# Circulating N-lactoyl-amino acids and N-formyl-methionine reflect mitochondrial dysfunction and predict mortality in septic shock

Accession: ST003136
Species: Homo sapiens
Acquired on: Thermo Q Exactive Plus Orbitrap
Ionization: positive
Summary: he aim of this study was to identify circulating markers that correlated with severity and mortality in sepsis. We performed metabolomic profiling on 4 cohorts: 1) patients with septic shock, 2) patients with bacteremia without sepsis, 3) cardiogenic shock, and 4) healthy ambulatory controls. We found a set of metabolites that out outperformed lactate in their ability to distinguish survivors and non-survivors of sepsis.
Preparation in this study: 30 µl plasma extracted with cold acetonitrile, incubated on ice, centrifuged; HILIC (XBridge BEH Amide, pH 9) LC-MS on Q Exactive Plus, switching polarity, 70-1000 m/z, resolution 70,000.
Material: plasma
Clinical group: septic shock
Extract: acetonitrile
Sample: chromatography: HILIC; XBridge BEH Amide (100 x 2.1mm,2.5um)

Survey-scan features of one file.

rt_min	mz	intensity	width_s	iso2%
2.99	335.067	8.6e4	32	-
2.99	265.165	7.5e4	25	-
2.99	567.027	7.1e4	18	-
2.99	943.600	5.1e4	28	-
2.99	188.054	5.0e4	10	-
2.99	330.098	4.6e4	22	-
2.99	301.117	4.4e4	28	-
3.01	305.086	8.9e5	11	-
3.01	409.126	8.7e5	29	-
3.01	341.157	3.4e5	10	-
3.01	136.062	3.1e5	12	-
3.01	321.060	2.9e5	12	-
3.01	293.147	1.7e5	24	-
3.01	582.246	6.8e4	22	-
3.01	424.212	6.2e4	16	-
3.01	430.162	4.9e4	25	-
3.01	176.043	4.8e4	10	-
3.04	246.109	9.3e4	10	-
3.06	199.001	5.1e5	25	-
3.06	174.076	1.3e5	12	-
3.06	214.069	1.0e5	9	-
3.06	581.239	6.3e4	26	-
3.06	383.259	5.5e4	17	-
3.08	122.081	5.6e5	30	-
3.08	218.048	2.9e5	13	-
3.08	200.997	1.9e5	28	-
3.08	408.134	1.7e5	17	-
3.08	608.342	1.7e5	6	-
3.08	74.060	1.5e5	12	-
3.08	586.360	1.2e5	7	-
3.08	157.975	1.1e5	23	-
3.08	183.088	7.9e4	12	-
3.08	308.183	6.8e4	10	-
3.08	582.037	6.6e4	17	-
3.08	785.298	6.1e4	10	-
3.08	288.088	5.3e4	23	-
3.08	128.107	4.9e4	41	-
3.08	121.065	4.5e4	13	-
3.08	478.198	4.5e4	16	-
3.08	155.081	4.4e4	22	-
3.10	261.094	3.6e5	10	-
3.10	104.992	1.5e5	13	-
3.10	174.103	9.3e4	8	-
3.10	286.188	8.6e4	6	-
3.10	441.124	6.2e4	5	-
3.10	305.197	5.9e4	8	-
3.12	137.071	1.5e6	7	-
3.12	175.002	1.2e6	6	-
3.12	295.066	8.4e5	5	-
3.12	415.134	4.5e5	13	-
3.12	200.054	2.1e5	6	-
3.12	137.040	2.1e5	5	-
3.12	422.182	1.2e5	6	-
3.12	431.108	1.1e5	11	-
3.12	160.025	1.0e5	5	-
3.12	596.378	8.3e4	19	-
3.12	807.279	5.8e4	7	-
3.12	235.108	5.6e4	5	-
3.12	473.805	5.4e4	8	-
3.12	543.170	4.4e4	5	-
3.14	749.515	8.8e5	8	13
3.14	498.189	3.1e5	6	-
3.14	188.071	2.2e5	11	-
3.14	429.113	1.3e5	7	-
3.14	284.116	7.6e4	6	-
3.14	361.278	5.2e4	8	-
3.16	182.104	1.4e6	6	-
3.16	138.043	1.1e6	6	-
3.16	273.084	9.3e5	5	-
3.16	407.131	8.9e5	17	-
3.16	190.050	8.0e5	24	-
3.16	120.044	4.4e5	20	-
3.16	186.076	3.0e5	6	-
3.16	195.099	2.9e5	6	-
3.16	325.017	2.0e5	6	-
3.16	423.105	1.9e5	16	-
3.16	379.194	1.8e5	6	-
3.16	432.223	1.8e5	5	-
3.16	226.069	1.7e5	5	-
3.16	127.123	1.5e5	6	-
3.16	402.285	1.4e5	11	-
3.16	126.066	1.4e5	10	-
3.16	110.035	1.3e5	4	-
3.16	507.076	9.6e4	12	-
3.16	765.332	8.3e4	19	-
3.16	111.092	8.1e4	7	-
3.16	496.069	6.5e4	11	-
3.16	485.062	5.6e4	8	-
3.16	96.044	4.4e4	8	-
3.18	257.113	8.7e5	8	-
3.18	387.165	5.1e5	30	-
3.18	389.200	4.8e5	5	-
3.18	251.102	4.6e5	6	-
3.18	138.055	4.0e5	7	-
3.18	158.118	3.2e5	5	-
3.18	396.163	2.7e5	5	-
3.18	267.059	2.7e5	5	-
3.18	193.163	2.6e5	5	-
3.18	416.228	2.5e5	4	-
3.18	484.229	2.4e5	3	-
3.18	430.207	1.9e5	6	-
3.18	563.380	1.8e5	6	-
3.18	96.922	1.7e5	11	-
3.18	194.126	1.6e5	16	-
3.18	370.158	1.4e5	15	-
3.18	142.086	1.3e5	28	-
3.18	611.054	1.2e5	15	-
3.18	180.087	1.1e5	7	-
3.18	495.818	9.5e4	7	-
3.18	168.066	8.6e4	6	-
3.18	655.080	7.5e4	7	-
3.18	600.346	7.2e4	6	-
3.18	640.403	7.0e4	10	-
3.18	333.133	7.0e4	6	-
3.18	243.134	6.9e4	22	-
3.18	484.303	5.3e4	8	-
3.20	114.106	1.1e6	12	-
3.20	245.077	8.5e5	6	-
3.20	475.210	8.4e5	9	-
3.20	370.172	6.9e5	7	-
3.20	402.176	6.5e5	15	-
3.20	80.948	6.1e5	11	-
3.20	500.224	3.8e5	9	-
3.20	386.152	3.1e5	13	-
3.20	274.201	2.2e5	11	-
3.20	152.022	2.2e5	8	-
3.20	82.945	1.8e5	12	-
3.20	399.202	1.6e5	9	-
3.20	376.029	1.2e5	6	-
3.20	186.069	1.2e5	12	-
3.20	625.729	1.0e5	13	-
3.20	170.092	9.7e4	15	-
3.20	838.056	9.1e4	7	-
3.20	268.104	8.9e4	10	-
3.20	426.144	8.4e4	8	-
3.20	540.347	7.0e4	7	-
3.20	71.060	5.0e4	12	-
3.21	332.243	1.4e6	12	-
3.21	114.060	1.2e6	11	-
3.21	172.119	1.1e6	9	-
3.21	114.059	8.3e5	9	-
3.21	358.259	7.3e5	13	-
3.21	249.107	4.5e5	7	-
3.21	360.274	2.9e5	14	-
3.21	529.089	1.3e5	12	-
3.21	759.286	1.3e5	39	-
3.21	518.082	8.7e4	15	-
3.21	670.090	7.8e4	7	-
3.23	258.108	3.9e5	12	-
3.23	208.133	3.8e5	9	-
3.23	226.082	2.8e5	13	-
3.23	354.047	1.7e5	13	-
3.23	684.430	1.1e5	13	-
3.23	71.048	1.0e5	12	-
3.23	484.811	9.1e4	20	-
3.23	655.414	8.3e4	19	-
3.23	852.036	6.9e4	9	-
3.23	506.825	6.4e4	19	-
3.23	716.027	5.7e4	14	-
3.25	371.167	7.6e5	8	-
3.25	74.096	5.4e5	8	-
3.25	498.208	2.9e5	9	-
3.25	555.211	1.2e5	12	-
3.25	561.857	1.1e5	12	-
3.27	385.149	1.5e6	18	-
3.27	339.141	5.9e5	9	-
3.27	179.107	4.7e5	15	-
3.27	99.043	2.0e5	11	-
3.27	403.179	1.4e5	14	-
3.27	540.096	1.3e5	9	-
3.27	195.102	1.3e5	9	-
3.27	562.108	8.9e4	13	-
3.27	356.192	7.6e4	9	-
3.27	101.107	7.2e4	11	-
3.27	72.044	6.0e4	18	-
3.27	387.154	5.4e4	10	-
3.27	86.070	5.1e4	12	-
3.29	112.051	7.8e5	15	-
3.29	279.131	4.4e5	7	-
3.29	124.087	3.4e5	88	-
3.29	86.071	3.0e5	11	-
3.29	114.733	1.6e5	15	-
3.29	155.093	1.3e5	11	-
3.29	302.196	1.2e5	13	-
3.29	528.837	1.1e5	13	-
3.29	551.353	7.2e4	13	-
3.31	432.223	1.7e5	9	-
3.31	428.137	1.2e5	18	-
3.31	517.831	1.1e5	7	-
3.31	79.006	6.3e4	5	-
3.33	193.122	9.3e5	31	-
3.33	369.154	6.4e5	18	-
3.33	151.075	2.1e5	15	-
3.33	330.227	1.9e5	10	-
3.33	475.171	1.1e5	19	-
3.33	221.117	1.0e5	14	-
3.33	90.091	9.0e4	48	-
3.33	217.122	8.7e4	9	-
3.33	425.189	8.2e4	5	-
3.33	392.287	7.3e4	18	-
3.35	74.096	5.3e5	6	-
3.35	284.185	4.8e5	9	-
3.35	127.123	1.7e5	6	-
3.35	426.321	1.6e5	24	-
3.35	167.070	1.6e5	13	-
3.35	100.076	1.5e5	41	-
3.35	351.144	1.4e5	9	-
3.35	479.202	1.2e5	13	-
3.35	79.228	1.1e5	9	-
3.35	333.133	7.8e4	6	-
3.35	235.133	7.6e4	16	-
3.35	572.864	6.6e4	12	-
3.35	318.161	6.1e4	7	-
3.35	763.318	5.5e4	7	-
3.35	317.056	5.0e4	18	-
3.35	256.820	4.9e4	7	-
3.37	312.130	9.5e5	8	-
3.37	167.045	4.7e5	8	-
3.37	285.123	3.4e5	14	-
3.37	180.088	3.3e5	8	-
3.37	547.304	2.5e5	12	-
3.37	287.139	1.4e5	9	-
3.37	551.101	9.2e4	6	-
3.37	138.074	9.2e4	19	-
3.37	79.006	8.7e4	5	-
3.37	223.097	8.6e4	13	-
3.37	573.115	7.9e4	4	-
3.37	351.066	5.6e4	9	-
3.39	296.214	8.1e5	6	-
3.39	142.086	5.7e5	12	-
3.39	591.421	2.6e5	6	-
3.39	328.212	2.1e5	16	-
3.39	156.077	1.5e5	11	-
3.39	168.053	1.2e5	7	-
3.39	272.186	1.2e5	15	-
3.39	243.128	6.2e4	10	-
3.39	583.870	6.1e4	14	-
3.41	229.082	2.6e5	9	-
3.41	152.057	1.0e5	10	-
3.41	97.028	9.8e4	10	-
3.41	210.134	8.8e4	7	-
3.41	595.128	5.8e4	11	-
3.41	269.074	5.1e4	6	-
3.43	181.061	3.6e5	11	-
3.43	122.096	1.6e5	12	-
3.43	133.050	1.5e5	9	-
3.43	193.086	1.4e5	7	-
3.43	157.061	1.1e5	10	-
3.43	211.071	1.1e5	10	-
3.43	175.075	8.6e4	7	-
3.45	201.087	6.2e5	9	-
3.45	100.112	5.8e5	6	-
3.45	164.092	1.1e5	11	-
3.45	155.081	5.8e4	22	-
3.45	175.054	5.7e4	6	-
3.45	122.024	5.0e4	8	-
3.47	116.107	1.2e6	5	-
3.47	271.092	1.2e6	10	-
3.47	125.164	4.3e5	5	-
3.47	111.055	2.1e5	56	-
3.47	139.050	1.8e5	10	-
3.47	179.147	1.4e5	4	-
3.47	164.057	7.4e4	12	-
3.47	232.027	5.8e4	10	-
3.47	159.051	5.7e4	8	-
3.47	233.129	4.7e4	6	-
3.49	259.093	3.1e5	9	-
3.49	120.011	1.1e5	28	-
3.49	404.301	7.2e4	9	-
3.49	223.071	7.1e4	9	-
3.49	224.128	6.0e4	10	-
3.49	211.118	5.4e4	8	-
3.49	127.073	5.4e4	8	-
3.52	377.146	2.4e5	9	-
3.52	498.342	1.1e5	9	-
3.52	410.128	7.3e4	8	-
3.52	206.102	6.9e4	12	-
3.52	638.330	6.8e4	5	-
3.52	361.274	6.5e4	9	-
3.52	447.092	4.9e4	8	-
3.52	185.092	4.5e4	14	-
3.54	603.293	3.5e5	6	-
3.54	102.128	2.1e5	11	-
3.54	621.303	1.6e5	6	-
3.54	133.032	1.5e5	10	-
3.54	285.027	8.7e4	7	-
3.54	581.308	7.3e4	5	-
3.54	87.092	4.4e4	9	-
3.56	150.113	1.2e6	7	-
3.56	126.066	7.2e5	7	-
3.56	163.042	6.6e5	10	-
3.56	298.115	4.1e5	9	-
3.56	363.146	3.6e5	9	-
3.56	160.133	2.6e5	15	-
3.56	597.303	1.7e5	6	-
3.56	583.255	1.6e5	7	-
3.56	154.072	1.6e5	10	-
3.56	110.071	7.3e4	48	-
3.56	207.050	6.3e4	9	-
3.56	374.254	5.3e4	11	-
3.56	337.274	5.1e4	11	-
3.56	402.285	4.6e4	17	-
3.56	112.112	4.6e4	11	-
3.58	536.286	3.2e5	6	-
3.58	112.051	3.0e5	9	-
3.58	579.293	2.1e5	6	-
3.58	232.043	1.6e5	20	-
3.58	231.113	1.1e5	9	-
3.58	244.093	8.4e4	7	-
3.58	548.234	7.1e4	7	-
3.58	394.216	6.8e4	7	-
3.58	233.186	5.7e4	10	-
3.58	310.550	5.6e4	17	-
3.58	343.006	5.0e4	21	-
3.58	95.024	4.4e4	14	-
3.60	192.069	2.8e5	12	-
3.60	182.067	1.7e5	10	-
3.60	177.127	1.4e5	6	-
3.60	158.118	1.2e5	10	-
3.60	150.058	9.4e4	14	-
3.60	88.064	8.0e4	23	-
3.60	156.066	5.4e4	23	-
3.60	303.170	5.0e4	6	-
3.60	227.175	4.6e4	7	-
3.62	393.050	9.8e5	18	-
3.62	179.041	9.1e5	18	-
3.62	193.122	8.1e5	6	-
3.62	369.154	6.3e5	6	-
3.62	245.150	3.1e5	6	-
3.62	344.041	3.0e5	17	-
3.62	91.054	2.9e5	12	-
3.62	375.146	2.5e5	9	-
3.62	219.076	2.3e5	6	-
3.62	147.065	2.2e5	12	-
3.62	197.129	2.2e5	9	-
3.62	351.144	1.5e5	6	-
3.62	259.104	1.4e5	9	-
3.62	165.091	1.4e5	7	-
3.62	341.045	1.3e5	16	-
3.62	129.055	1.3e5	15	-
3.62	83.049	1.1e5	15	-
3.62	167.092	1.1e5	9	-
3.62	873.075	1.1e5	19	-
3.62	333.133	8.6e4	5	-
3.62	234.040	8.0e4	16	-
3.62	221.117	7.8e4	6	-
3.62	510.252	7.5e4	6	-
3.62	101.060	6.9e4	21	-
3.62	449.047	6.2e4	12	-
3.62	417.555	6.1e4	15	-
3.62	127.075	5.3e4	10	-
3.62	713.093	5.3e4	12	-
3.62	104.053	4.9e4	17	-
3.62	549.064	4.8e4	14	-
3.62	481.185	4.8e4	5	-
3.62	194.070	4.7e4	22	-
3.64	448.051	1.1e6	16	-
3.64	391.053	1.0e6	17	-
3.64	501.054	6.6e5	12	-
3.64	449.337	6.5e5	5	-
3.64	497.059	6.2e5	12	-
3.64	442.060	6.0e5	16	-
3.64	450.048	4.4e5	15	-
3.64	389.056	4.3e5	18	-
3.64	503.051	3.0e5	11	-
3.64	551.062	2.7e5	17	-
3.64	454.293	2.7e5	5	-
3.64	254.102	2.4e5	5	-
3.64	79.228	2.4e5	16	-
3.64	495.062	2.2e5	12	-
3.64	79.006	2.0e5	17	-
3.64	79.450	1.8e5	17	-
3.64	660.063	1.4e5	11	-
3.64	478.197	1.3e5	7	-
3.64	658.066	1.3e5	12	-
3.64	447.051	1.2e5	14	-
3.64	505.048	1.1e5	11	-
3.64	296.149	1.1e5	15	-
3.64	403.179	1.1e5	5	-
3.64	337.051	1.0e5	16	-
3.64	244.137	9.7e4	10	-
3.64	107.049	9.2e4	7	-
3.64	418.553	9.2e4	12	-
3.64	78.784	9.1e4	16	-
3.64	301.139	8.8e4	12	-
3.64	123.989	8.5e4	9	-
3.64	481.218	7.5e4	6	-
3.64	312.547	7.5e4	9	-
3.64	145.061	6.0e4	15	-
3.64	344.243	5.7e4	9	-
3.64	394.048	4.8e4	19	-
3.64	196.067	4.5e4	17	-
3.66	332.243	6.9e5	10	-
3.66	287.044	5.1e5	18	-
3.66	553.059	3.5e5	17	-
3.66	295.129	3.1e5	6	-
3.66	141.999	2.2e5	10	-
3.66	207.113	1.8e5	11	-
3.66	445.054	1.5e5	14	-
3.66	148.043	1.3e5	8	-
